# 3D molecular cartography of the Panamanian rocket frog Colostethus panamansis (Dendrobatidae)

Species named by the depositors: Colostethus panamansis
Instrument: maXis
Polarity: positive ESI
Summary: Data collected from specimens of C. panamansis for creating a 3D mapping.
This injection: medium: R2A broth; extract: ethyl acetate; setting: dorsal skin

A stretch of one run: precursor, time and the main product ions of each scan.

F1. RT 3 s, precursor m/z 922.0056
[922.013,100]
[386.793,6]
[646.235,6]
[619.688,5]
[768.608,5]
[496.967,5]
[530.908,5]
[313.034,5]

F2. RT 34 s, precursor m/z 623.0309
[540.006,100]
[623.032,99]
[477.989,37]
[558.017,33]
[475.994,22]
[393.970,20]
[455.986,18]
[413.977,15]
[415.973,13]
[541.009,12]
[331.955,11]
[351.960,10]
[289.945,7]
[457.984,6]
[478.985,5]
[269.936,5]
[373.966,5]
[333.949,5]

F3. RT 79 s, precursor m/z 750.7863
[258.898,100]
[242.926,77]
[122.924,72]
[274.872,35]
[394.872,31]
[190.912,23]
[226.953,22]
[378.898,16]
[174.937,16]
[326.888,11]
[410.849,10]
[235.057,10]
[124.925,9]
[106.950,8]
[260.895,8]
[446.888,8]
[276.867,8]
[280.004,7]

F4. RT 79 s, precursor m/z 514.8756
[242.925,100]
[106.950,66]
[174.940,63]
[158.963,62]
[122.924,46]
[226.950,45]
[124.923,23]
[278.067,19]
[294.049,18]
[248.063,17]
[219.088,14]
[244.928,13]
[258.902,13]
[212.837,12]
[223.011,12]
[274.878,12]
[190.916,12]
[207.040,11]

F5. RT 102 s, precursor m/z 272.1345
[195.076,100]
[213.087,94]
[153.065,90]
[125.070,27]
[272.136,22]
[214.090,17]
[141.103,12]
[98.062,12]
[196.078,11]
[167.081,10]
[154.070,10]
[255.110,7]
[185.097,6]
[152.081,6]
[255.142,5]
[110.062,5]
[116.070,5]
[175.118,5]

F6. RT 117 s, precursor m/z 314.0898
[134.026,100]
[125.023,20]
[97.031,13]
[136.036,11]
[226.114,11]
[161.032,10]
[130.087,9]
[102.051,9]
[314.093,9]
[133.054,8]
[233.047,8]
[234.102,8]
[252.078,8]
[156.075,8]
[209.089,8]
[119.017,8]
[110.075,7]
[238.149,7]

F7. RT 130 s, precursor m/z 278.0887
[216.122,100]
[244.119,47]
[198.113,34]
[262.133,28]
[112.038,13]
[180.101,12]
[187.109,10]
[130.044,10]
[125.992,9]
[196.094,8]
[135.050,8]
[182.040,8]
[247.009,8]
[141.052,7]
[199.981,7]
[161.064,7]
[195.113,7]
[205.038,7]

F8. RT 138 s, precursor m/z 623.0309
[623.033,100]
[540.007,85]
[477.989,32]
[558.016,25]
[393.970,20]
[455.987,17]
[475.992,16]
[415.975,13]
[413.978,11]
[541.009,10]
[331.952,9]
[351.961,7]
[289.945,5]
[457.983,5]
[478.982,4]
[290.928,4]
[373.964,4]
[287.948,4]

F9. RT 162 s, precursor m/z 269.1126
[136.075,100]
[211.105,52]
[110.071,19]
[212.111,16]
[137.080,14]
[119.049,13]
[183.112,12]
[141.063,10]
[119.096,7]
[136.102,7]
[165.102,6]
[109.066,6]
[141.089,5]
[187.916,5]
[205.014,5]
[210.124,4]
[223.154,4]
[112.081,4]

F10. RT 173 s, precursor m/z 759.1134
[622.029,100]
[121.065,25]
[623.037,14]
[138.094,7]
[621.951,4]
[539.988,2]
[424.092,2]

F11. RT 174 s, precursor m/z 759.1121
[622.032,100]
[121.065,30]
[138.092,12]
[623.034,10]
[137.108,5]
[621.929,4]
[539.987,4]
[122.072,3]
[136.036,2]
[431.342,2]
[322.832,2]
[121.115,2]

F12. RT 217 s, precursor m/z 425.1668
[136.076,100]
[137.079,16]
[265.128,11]
[293.108,11]
[102.059,9]
[133.062,8]
[227.072,6]
[244.098,6]
[177.105,6]
[152.058,5]
[209.099,5]
[141.071,5]
[126.049,5]
[244.136,5]
[129.106,5]
[181.066,5]
[119.047,5]
[199.079,4]

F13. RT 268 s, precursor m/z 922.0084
[922.014,100]
[430.870,44]
[350.902,24]
[332.890,15]
[616.918,6]
[136.942,5]
[448.862,5]
[484.202,5]
[354.887,5]
[234.913,4]
[218.962,4]
[647.184,4]
[789.991,4]
[193.130,4]
[435.137,4]
[533.007,4]
[432.236,4]
[920.464,4]

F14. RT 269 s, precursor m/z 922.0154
[922.016,100]
[430.863,20]
[350.900,20]
[332.885,11]
[528.832,5]
[414.897,4]
[234.917,4]
[350.846,3]
[185.084,3]
[252.933,3]
[298.144,3]
[416.861,3]
[438.841,3]
[196.965,3]
[240.928,3]
[318.921,3]
[351.177,3]

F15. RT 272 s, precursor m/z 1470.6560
[392.915,100]
[294.938,86]
[490.888,79]
[196.961,75]
[588.868,61]
[686.846,41]
[784.820,17]
[882.802,10]
[98.984,8]
[980.769,6]
[348.994,6]
[251.022,5]
[982.794,5]
[394.920,4]
[1078.773,3]
[292.164,3]
[1176.715,3]
[492.902,3]

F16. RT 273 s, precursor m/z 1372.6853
[392.914,100]
[294.938,81]
[490.892,57]
[196.960,54]
[588.869,42]
[686.841,20]
[784.825,7]
[98.983,7]
[882.815,6]
[882.748,4]
[154.043,4]
[492.896,3]
[292.129,3]
[390.148,3]
[1176.706,3]
[185.091,3]
[197.973,3]
[251.020,3]

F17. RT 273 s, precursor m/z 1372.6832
[392.916,100]
[294.940,96]
[490.896,67]
[196.961,65]
[588.872,42]
[686.839,25]
[784.817,8]
[292.167,8]
[490.837,6]
[381.042,6]
[98.985,4]
[882.810,4]
[185.090,4]
[588.797,3]
[492.894,3]
[186.086,3]
[153.045,2]
[263.056,2]

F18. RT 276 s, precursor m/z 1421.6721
[196.961,100]
[294.939,83]
[392.916,78]
[490.891,61]
[588.869,50]
[686.849,48]
[784.820,19]
[882.795,18]
[98.986,16]
[980.773,14]
[1176.719,9]
[641.775,8]
[837.730,6]
[296.941,6]
[534.868,6]
[784.750,5]
[1372.684,5]
[1274.704,4]

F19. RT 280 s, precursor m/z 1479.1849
[196.961,100]
[294.937,95]
[392.911,43]
[490.898,20]
[899.826,18]
[588.880,18]
[507.922,17]
[784.818,14]
[703.864,10]
[708.823,9]
[1100.707,8]
[806.808,8]
[801.865,7]
[153.034,7]
[514.868,7]
[311.971,7]
[605.902,7]
[686.835,6]

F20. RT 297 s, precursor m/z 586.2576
[196.960,100]
[558.017,39]
[98.987,14]
[415.208,12]
[482.199,11]
[155.081,11]
[437.184,11]
[454.167,9]
[292.099,9]
[281.123,8]
[141.066,8]
[463.152,8]
[326.149,8]
[251.112,7]
[244.159,7]
[327.129,7]
[337.165,7]
[476.991,7]

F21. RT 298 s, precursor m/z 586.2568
[196.960,100]
[98.984,48]
[558.019,24]
[207.076,23]
[415.196,21]
[366.141,14]
[338.143,11]
[309.111,11]
[455.987,11]
[398.162,10]
[211.076,10]
[378.138,9]
[269.134,8]
[234.086,8]
[465.177,8]
[155.081,7]
[517.186,7]
[255.102,7]

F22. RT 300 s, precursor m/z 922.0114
[922.019,100]
[430.860,25]
[350.897,13]
[240.921,9]
[332.888,8]
[416.868,7]
[338.891,7]
[445.823,6]
[789.962,5]
[528.851,5]
[234.909,4]
[365.848,4]
[414.683,4]
[218.944,4]
[436.812,4]
[196.958,4]
[428.036,3]
[336.907,3]

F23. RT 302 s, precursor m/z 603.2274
[211.108,100]
[259.093,99]
[125.068,33]
[535.184,31]
[200.055,22]
[260.099,22]
[169.097,21]
[212.109,18]
[151.087,18]
[153.064,11]
[196.961,11]
[277.096,10]
[177.085,10]
[152.069,10]
[159.074,9]
[306.133,8]
[346.658,8]
[112.054,8]

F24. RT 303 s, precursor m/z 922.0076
[922.012,100]
[430.855,14]
[350.892,5]
[790.006,5]
[338.910,4]
[629.695,4]
[218.944,3]
[234.924,3]
[434.995,3]
[365.207,3]
[456.111,3]
[324.073,3]
[240.917,3]
[325.107,3]
[678.007,3]

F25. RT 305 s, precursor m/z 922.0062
[922.009,100]
[430.866,15]
[333.936,6]
[350.886,5]
[240.923,5]
[230.115,4]
[218.947,3]
[534.809,3]
[445.835,3]
[433.202,3]
[416.855,3]
[112.050,3]
[434.986,3]
[550.160,3]
[441.430,3]
[524.027,3]
[254.162,2]
[337.106,2]

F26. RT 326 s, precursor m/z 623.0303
[623.032,100]
[540.006,88]
[477.989,34]
[558.017,30]
[475.995,20]
[393.971,20]
[455.988,19]
[413.976,15]
[415.972,14]
[331.953,12]
[541.008,10]
[351.960,8]
[289.943,5]
[457.981,5]
[290.928,5]
[478.987,5]
[353.954,4]
[269.937,4]

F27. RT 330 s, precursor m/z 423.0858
[164.056,100]
[165.041,17]
[98.983,13]
[136.086,9]
[167.153,8]
[189.083,8]
[305.019,8]
[174.021,8]
[157.058,7]
[251.153,7]
[162.094,7]
[216.076,7]
[182.089,7]
[282.970,7]
[185.133,7]
[304.949,7]
[230.766,6]
[242.928,6]

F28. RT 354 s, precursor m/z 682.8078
[259.092,100]
[434.223,70]
[211.104,41]
[225.014,29]
[622.024,26]
[200.055,26]
[243.026,23]
[435.230,20]
[405.078,17]
[169.100,15]
[260.090,15]
[535.183,14]
[127.037,13]
[151.087,10]
[125.070,10]
[98.989,9]
[212.108,8]
[170.098,8]

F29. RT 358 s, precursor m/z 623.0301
[623.031,100]
[540.007,96]
[477.989,40]
[558.017,32]
[393.970,24]
[455.986,22]
[475.994,22]
[413.976,14]
[415.972,14]
[331.955,13]
[541.009,12]
[351.961,10]
[289.944,8]
[395.968,6]
[457.981,5]
[353.956,5]
[478.987,5]
[329.957,4]

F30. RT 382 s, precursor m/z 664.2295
[259.092,100]
[241.080,68]
[231.097,51]
[213.085,50]
[388.135,36]
[370.122,35]
[352.115,23]
[195.077,21]
[102.059,20]
[622.033,16]
[260.085,12]
[324.113,11]
[406.147,11]
[232.094,10]
[167.086,9]
[371.124,9]
[277.099,9]
[242.082,9]

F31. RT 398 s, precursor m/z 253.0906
[155.083,100]
[137.045,60]
[178.074,33]
[156.085,14]
[127.087,13]
[253.091,9]
[133.063,9]
[138.058,9]
[188.071,8]
[166.938,8]
[110.074,8]
[178.138,8]
[235.020,8]
[191.073,8]
[151.083,8]
[116.045,7]
[180.015,7]
[219.113,7]

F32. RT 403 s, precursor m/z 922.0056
[922.010,100]
[155.082,16]
[664.209,8]
[706.811,8]
[127.036,8]
[561.944,7]
[489.995,7]
[678.685,7]
[457.020,7]
[96.059,7]
[156.019,6]
[293.021,6]
[802.791,6]
[308.127,6]
[216.100,6]
[478.069,6]
[533.924,5]
[171.080,5]

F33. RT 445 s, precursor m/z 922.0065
[922.006,100]
[166.086,17]
[442.050,7]
[534.905,7]
[573.843,7]
[363.207,6]
[341.937,6]
[499.956,5]
[284.875,5]
[514.771,5]
[397.865,5]
[403.199,5]

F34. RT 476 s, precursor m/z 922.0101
[922.006,100]
[120.070,8]
[690.114,8]
[214.097,7]
[689.965,7]
[389.116,6]
[919.257,6]
[817.246,6]
[461.020,5]
[263.087,5]
[195.101,5]
[474.748,5]
[379.985,5]
[428.002,5]
[652.002,5]
[681.768,5]
[158.072,5]
[612.952,5]

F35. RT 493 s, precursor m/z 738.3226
[259.092,100]
[211.108,86]
[535.187,28]
[187.107,21]
[169.097,16]
[545.258,12]
[200.055,12]
[260.095,11]
[277.103,10]
[125.072,9]
[212.109,8]
[536.189,7]
[229.118,6]
[359.155,6]
[151.087,6]
[517.177,5]
[137.045,5]
[152.071,5]

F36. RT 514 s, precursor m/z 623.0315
[485.224,100]
[621.240,91]
[623.030,78]
[540.006,59]
[477.990,23]
[486.225,23]
[558.017,21]
[211.119,20]
[402.187,17]
[347.132,15]
[393.970,14]
[475.994,13]
[455.986,12]
[541.007,9]
[331.953,8]
[413.976,7]
[415.971,7]
[289.942,5]

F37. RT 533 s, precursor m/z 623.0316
[623.031,100]
[540.003,92]
[477.987,36]
[558.012,28]
[475.992,23]
[393.970,22]
[455.989,17]
[415.969,15]
[413.976,11]
[331.953,11]
[351.960,10]
[541.008,10]
[289.942,8]
[457.984,7]
[269.934,6]
[291.941,5]
[290.929,4]
[329.955,4]

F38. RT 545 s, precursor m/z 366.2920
[350.206,100]
[211.119,34]
[211.148,28]
[347.125,20]
[147.117,17]
[351.211,17]
[220.061,13]
[116.068,13]
[128.082,12]
[137.019,11]
[127.085,11]
[322.212,10]
[268.199,10]
[135.120,9]
[152.060,9]
[319.310,8]
[138.025,8]
[179.142,7]

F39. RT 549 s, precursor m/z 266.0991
[148.997,100]
[193.046,39]
[191.033,37]
[157.999,22]
[194.051,14]
[226.074,10]
[200.176,9]
[258.089,6]
[257.101,5]
[192.045,5]
[196.985,5]
[190.045,5]
[185.031,5]
[240.062,5]
[261.011,4]

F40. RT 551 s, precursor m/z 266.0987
[148.996,100]
[193.045,37]
[191.032,24]
[158.001,20]
[185.032,16]
[225.054,7]
[221.073,6]
[131.117,5]
[235.079,5]
[128.073,5]
[226.070,4]
[124.056,4]
[163.013,4]
[259.009,4]
[95.065,4]
[149.998,4]
[198.160,4]

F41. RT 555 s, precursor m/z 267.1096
[182.049,100]
[148.996,66]
[265.119,12]
[158.003,10]
[193.047,10]
[231.069,9]
[136.071,9]
[169.131,7]
[165.019,7]
[206.119,7]
[138.049,7]
[248.098,7]
[166.090,7]
[97.101,6]
[181.035,6]
[182.192,6]
[175.123,6]
[176.072,6]

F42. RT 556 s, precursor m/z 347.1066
[347.105,100]
[136.061,48]
[139.084,37]
[196.093,29]
[211.117,13]
[217.042,9]
[329.097,9]
[197.098,8]
[156.100,8]
[137.025,6]
[137.003,6]
[164.996,6]
[152.060,5]
[130.063,4]
[267.124,4]
[221.126,4]
[128.079,4]
[141.102,3]

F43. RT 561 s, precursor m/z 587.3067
[451.291,100]
[587.309,75]
[368.255,22]
[452.293,20]
[211.117,17]
[453.300,10]
[347.134,7]
[369.258,5]
[335.236,5]
[352.259,4]
[311.156,4]
[128.082,4]
[378.239,3]
[558.025,3]
[245.131,3]
[336.226,3]
[451.190,3]
[297.144,3]

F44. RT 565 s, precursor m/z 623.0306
[623.032,100]
[540.006,86]
[477.989,39]
[558.015,26]
[475.995,17]
[393.971,15]
[455.987,14]
[413.975,11]
[541.010,10]
[415.974,9]
[331.954,7]
[289.941,7]
[457.981,6]
[351.960,5]
[559.018,4]
[269.936,4]
[125.992,4]
[291.941,4]

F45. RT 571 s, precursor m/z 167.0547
[151.020,100]
[133.015,46]
[125.070,43]
[115.003,21]
[96.062,19]
[152.024,16]
[124.062,16]
[167.054,15]
[119.078,13]
[156.994,12]
[104.053,11]
[120.081,11]
[142.012,11]

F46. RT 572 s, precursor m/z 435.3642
[354.340,100]
[345.328,91]
[224.073,73]
[336.820,57]
[354.842,50]
[178.073,47]
[127.038,45]
[345.838,44]
[207.076,42]
[237.208,42]
[194.058,41]
[137.132,38]
[435.364,37]
[261.125,35]
[225.086,35]
[337.325,33]
[136.079,33]
[245.090,29]

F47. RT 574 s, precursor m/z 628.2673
[609.253,100]
[257.130,77]
[275.138,69]
[373.223,46]
[473.237,45]
[192.068,44]
[628.269,43]
[129.102,40]
[263.139,37]
[610.271,37]
[509.239,34]
[527.242,24]
[391.232,23]
[439.149,21]
[438.161,20]
[625.384,20]
[491.251,19]
[611.267,19]

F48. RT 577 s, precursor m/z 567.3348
[295.163,100]
[296.167,13]
[182.078,12]
[196.095,7]
[154.085,3]

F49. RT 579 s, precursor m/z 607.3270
[310.236,100]
[539.258,37]
[292.224,34]
[301.153,34]
[348.155,33]
[456.224,30]
[271.138,29]
[247.110,28]
[203.101,26]
[136.073,25]
[311.238,25]
[393.277,24]
[439.194,23]
[328.165,23]
[449.201,22]
[175.106,20]
[156.075,19]
[411.280,18]

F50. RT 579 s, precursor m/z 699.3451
[310.239,100]
[618.320,75]
[618.819,50]
[292.229,31]
[463.705,31]
[699.354,27]
[619.319,26]
[156.078,22]
[464.200,19]
[449.206,18]
[136.078,17]
[311.250,14]
[539.280,13]
[203.103,13]
[452.714,13]
[609.308,12]
[439.195,12]
[600.811,11]

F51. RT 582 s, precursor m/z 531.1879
[415.095,100]
[397.085,58]
[416.098,33]
[513.184,31]
[332.021,31]
[314.995,30]
[443.099,22]
[398.080,20]
[333.007,20]
[468.163,19]
[495.171,19]
[417.098,18]
[350.031,15]
[514.180,14]
[351.017,14]
[469.158,8]
[399.095,8]
[399.073,8]

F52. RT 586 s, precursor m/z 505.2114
[241.099,100]
[369.193,33]
[223.090,25]
[224.072,21]
[505.211,19]
[242.104,11]
[444.349,11]
[351.186,10]
[324.168,10]
[175.088,9]
[229.065,9]
[445.352,8]
[239.086,7]
[487.215,7]
[243.101,7]
[181.040,6]
[196.080,6]
[277.081,5]

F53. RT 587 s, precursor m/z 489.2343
[444.350,100]
[220.094,76]
[445.351,61]
[353.216,52]
[137.022,45]
[217.200,36]
[211.119,24]
[276.069,18]
[401.137,18]
[229.063,14]
[209.989,11]
[264.150,10]
[186.092,10]
[357.122,9]
[169.064,9]
[446.354,9]
[426.329,9]
[129.103,9]

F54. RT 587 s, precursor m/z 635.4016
[511.379,100]
[204.133,36]
[256.126,32]
[512.382,30]
[273.154,30]
[493.371,21]
[238.113,15]
[297.162,13]
[111.079,12]
[147.114,11]
[309.186,11]
[308.268,10]
[451.237,10]
[274.160,10]
[323.145,10]
[328.117,10]
[306.118,9]
[186.126,9]

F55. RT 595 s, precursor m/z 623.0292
[623.033,100]
[540.007,86]
[477.989,26]
[558.018,23]
[393.969,17]
[475.993,13]
[455.987,13]
[413.979,12]
[541.010,11]
[487.195,10]
[415.972,9]
[457.983,7]
[331.952,6]
[351.960,6]
[289.945,6]
[353.957,5]
[559.018,4]
[269.935,4]

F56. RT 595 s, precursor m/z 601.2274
[465.213,100]
[337.118,95]
[311.140,46]
[420.190,45]
[319.109,36]
[466.218,26]
[277.059,17]
[292.096,17]
[276.067,16]
[338.119,15]
[421.193,15]
[601.227,13]
[294.112,12]
[320.112,11]
[137.023,10]
[302.083,9]
[448.187,7]
[252.064,6]

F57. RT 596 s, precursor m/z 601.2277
[337.117,100]
[465.214,90]
[311.138,62]
[420.190,56]
[319.108,43]
[466.215,36]
[601.228,24]
[421.196,22]
[294.112,19]
[277.059,19]
[338.122,17]
[276.060,14]
[292.097,12]
[312.140,10]
[320.103,9]
[302.083,8]
[291.101,8]
[129.102,7]

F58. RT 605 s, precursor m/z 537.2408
[280.118,100]
[281.117,20]
[180.101,19]
[236.128,4]
[218.118,4]
[165.057,4]
[181.103,4]
[180.070,2]

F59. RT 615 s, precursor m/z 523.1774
[387.164,100]
[523.180,34]
[388.167,22]
[359.170,8]
[389.173,6]
[220.140,5]
[259.066,5]
[369.146,3]
[211.115,3]
[115.073,2]
[370.144,2]
[353.120,2]

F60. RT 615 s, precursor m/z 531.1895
[415.098,100]
[397.084,48]
[314.995,42]
[513.188,41]
[398.084,37]
[332.028,34]
[416.096,33]
[333.011,21]
[443.093,20]
[417.088,20]
[514.177,16]
[496.158,14]
[495.169,13]
[350.027,13]
[351.014,13]
[334.016,11]
[515.170,10]
[242.281,9]

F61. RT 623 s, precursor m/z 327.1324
[137.024,100]
[310.310,31]
[134.096,26]
[191.116,14]
[136.062,13]
[138.029,12]
[327.129,10]
[194.043,10]
[98.988,9]
[208.050,9]
[167.081,9]
[186.219,9]
[192.064,8]
[239.144,8]
[163.142,8]
[176.101,8]
[311.327,7]
[117.055,7]

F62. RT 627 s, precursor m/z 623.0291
[623.032,100]
[540.006,89]
[477.990,38]
[558.018,30]
[475.994,20]
[393.972,19]
[455.986,17]
[413.977,15]
[415.972,13]
[331.955,11]
[351.959,9]
[541.011,8]
[457.987,7]
[395.965,5]
[290.927,5]
[287.948,5]
[478.984,5]
[289.940,5]

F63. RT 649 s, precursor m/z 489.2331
[220.097,100]
[353.219,40]
[137.022,35]
[489.231,33]
[401.128,27]
[444.350,17]
[200.174,12]
[100.075,10]
[98.067,8]
[237.118,8]
[154.052,8]
[446.353,8]
[308.128,8]
[195.010,8]
[203.073,8]
[343.656,8]
[168.180,7]
[256.094,7]

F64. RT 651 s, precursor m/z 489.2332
[220.097,100]
[353.214,56]
[137.022,33]
[354.222,26]
[221.100,25]
[489.230,22]
[217.200,19]
[487.308,15]
[284.152,10]
[401.127,8]
[282.166,8]
[219.207,8]
[237.123,7]
[444.335,7]
[473.210,7]
[470.966,7]
[265.114,6]
[304.086,6]

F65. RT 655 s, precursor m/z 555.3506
[555.350,100]
[284.145,7]
[314.176,6]
[536.150,5]
[553.169,5]
[194.080,4]
[285.941,4]
[535.160,4]
[275.104,4]
[517.147,3]
[204.076,3]
[120.079,3]
[308.754,3]
[436.258,3]
[183.125,3]
[357.140,3]
[265.099,3]
[490.220,3]

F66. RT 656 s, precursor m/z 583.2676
[583.269,100]
[581.221,10]
[581.342,10]
[245.095,9]
[537.276,8]
[407.166,7]
[558.013,7]
[337.234,7]
[269.137,7]
[164.917,6]
[284.115,6]
[353.946,6]
[537.237,6]
[254.907,6]
[287.105,6]
[310.336,6]
[335.214,6]
[502.200,6]

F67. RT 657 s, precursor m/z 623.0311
[623.033,100]
[540.006,77]
[558.017,31]
[477.990,31]
[393.969,22]
[455.988,20]
[475.993,17]
[415.975,14]
[541.008,11]
[331.955,9]
[413.978,9]
[351.961,8]
[353.956,6]
[457.984,5]
[373.965,5]
[269.936,4]
[289.938,4]
[287.947,4]

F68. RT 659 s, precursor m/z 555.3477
[555.351,100]
[535.167,9]
[223.060,6]
[307.188,6]
[536.155,5]
[284.145,4]
[232.219,4]
[270.107,4]
[553.340,4]
[315.103,4]
[228.090,4]
[311.152,4]
[553.377,3]
[391.154,3]
[417.215,3]
[464.085,3]
[361.242,3]
[253.098,3]

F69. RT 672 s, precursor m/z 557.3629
[557.365,100]
[395.312,10]
[356.071,9]
[554.288,9]
[313.116,8]
[355.064,8]
[159.093,8]
[555.348,8]
[149.062,7]
[103.060,7]
[240.076,7]
[142.110,7]
[555.230,7]
[233.096,7]
[402.074,7]
[158.067,7]
[410.130,6]
[262.071,6]

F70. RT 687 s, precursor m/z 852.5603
[549.489,100]
[550.485,28]
[551.505,26]
[220.036,10]
[237.221,9]
[535.169,8]
[188.090,8]
[250.049,8]
[552.511,6]
[304.083,5]
[816.526,5]
[768.508,5]
[189.168,4]
[702.503,4]
[99.045,4]
[121.010,4]
[478.253,4]
[597.308,4]

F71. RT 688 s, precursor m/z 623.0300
[623.032,100]
[540.005,100]
[477.990,38]
[393.971,27]
[558.017,26]
[455.986,20]
[475.994,20]
[413.980,18]
[415.974,13]
[331.953,12]
[541.012,10]
[351.958,10]
[289.946,8]
[478.988,6]
[311.947,5]
[353.957,5]
[329.961,5]
[457.982,5]

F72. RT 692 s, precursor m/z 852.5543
[549.489,100]
[550.486,41]
[220.036,12]
[371.101,10]
[300.069,9]
[223.062,7]
[551.511,7]
[239.231,7]
[356.070,6]
[523.174,6]
[816.541,6]
[357.064,5]
[188.095,5]
[250.048,5]
[299.063,5]
[355.080,5]
[468.192,5]
[149.118,5]

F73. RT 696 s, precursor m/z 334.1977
[334.200,100]
[138.050,31]
[156.083,11]
[137.095,8]
[187.099,8]
[95.086,7]
[236.126,7]
[207.037,7]
[114.105,7]
[176.123,7]
[150.070,7]
[121.062,6]
[168.111,6]
[267.137,6]
[119.092,6]
[184.119,6]
[195.116,6]
[207.019,6]

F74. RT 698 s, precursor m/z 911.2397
[554.006,100]
[911.247,17]
[147.103,14]
[555.006,11]
[355.076,9]
[686.092,8]
[103.075,7]
[299.067,7]
[429.100,6]
[642.063,5]
[909.406,5]
[556.008,5]
[589.543,4]
[374.091,4]
[223.058,4]
[191.131,4]
[359.036,3]
[734.460,3]
